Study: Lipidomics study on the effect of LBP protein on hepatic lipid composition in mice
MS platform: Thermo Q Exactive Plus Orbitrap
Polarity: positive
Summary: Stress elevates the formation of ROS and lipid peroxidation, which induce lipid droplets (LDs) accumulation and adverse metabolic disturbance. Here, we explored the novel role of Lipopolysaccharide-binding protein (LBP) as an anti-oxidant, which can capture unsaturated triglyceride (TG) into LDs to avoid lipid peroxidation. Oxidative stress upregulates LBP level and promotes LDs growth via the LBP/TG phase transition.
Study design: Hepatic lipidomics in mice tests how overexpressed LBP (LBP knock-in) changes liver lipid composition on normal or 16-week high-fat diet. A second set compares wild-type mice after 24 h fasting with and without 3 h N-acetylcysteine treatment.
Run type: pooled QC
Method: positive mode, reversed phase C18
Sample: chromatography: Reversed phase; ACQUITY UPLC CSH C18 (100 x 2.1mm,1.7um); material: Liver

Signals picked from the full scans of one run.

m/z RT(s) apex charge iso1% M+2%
1183.1360 1130 9.6e6 1 85 40
1157.1203 1130 7.7e6 1 79 36
1209.1517 1130 3.1e6 1 82 50
1188.0909 1130 8.3e5 1 76 -
1267.2306 1130 5.7e5 1 66 -
1131.1040 1132 9.3e5 1 84 -
760.5874 1133 6.6e5 1 45 -
750.5622 1133 4.4e5 - - -
1197.1509 1134 9.8e5 1 106 -
1171.1340 1134 8.9e5 1 102 45
256.2646 1134 5.7e5 - - -
810.6035 1134 4.6e5 - - -
764.6429 1136 6.2e5 - - -
1211.1668 1138 5.4e6 1 84 37
1237.1821 1138 1.3e6 1 72 -
867.8251 1138 6.8e5 - - -
1185.1510 1140 4.1e6 1 84 34
391.2858 1141 1.4e6 - - -
1225.1817 1143 5.2e5 - - -
1199.1661 1144 5.2e5 1 87 -
1737.5967 1144 4.2e5 1 100 -
1574.4264 1146 7.2e5 - - -
1213.1826 1148 1.6e6 1 84 -
1239.1973 1148 1.3e6 1 108 45
1457.3591 1148 5.6e5 1 112 -
1739.6141 1148 4.9e5 1 88 -
764.5779 1153 6.6e5 - - -
331.1618 1153 5.2e5 - - -
1460.3780 1156 7.7e5 - - -
922.7901 1157 3.7e6 1 63 -
896.7735 1157 3.3e6 1 59 -
1525.4224 1157 1.7e6 1 101 62
1433.3595 1157 1.4e6 1 108 -
871.7632 1157 1.2e6 - - -
921.7780 1157 9.8e5 - - -
894.7606 1157 7.4e5 - - -
760.5866 1157 7.4e5 - - -
948.8079 1157 7.1e5 - - -
821.7456 1157 5.0e5 - - -
1499.4072 1157 4.4e5 1 88 -
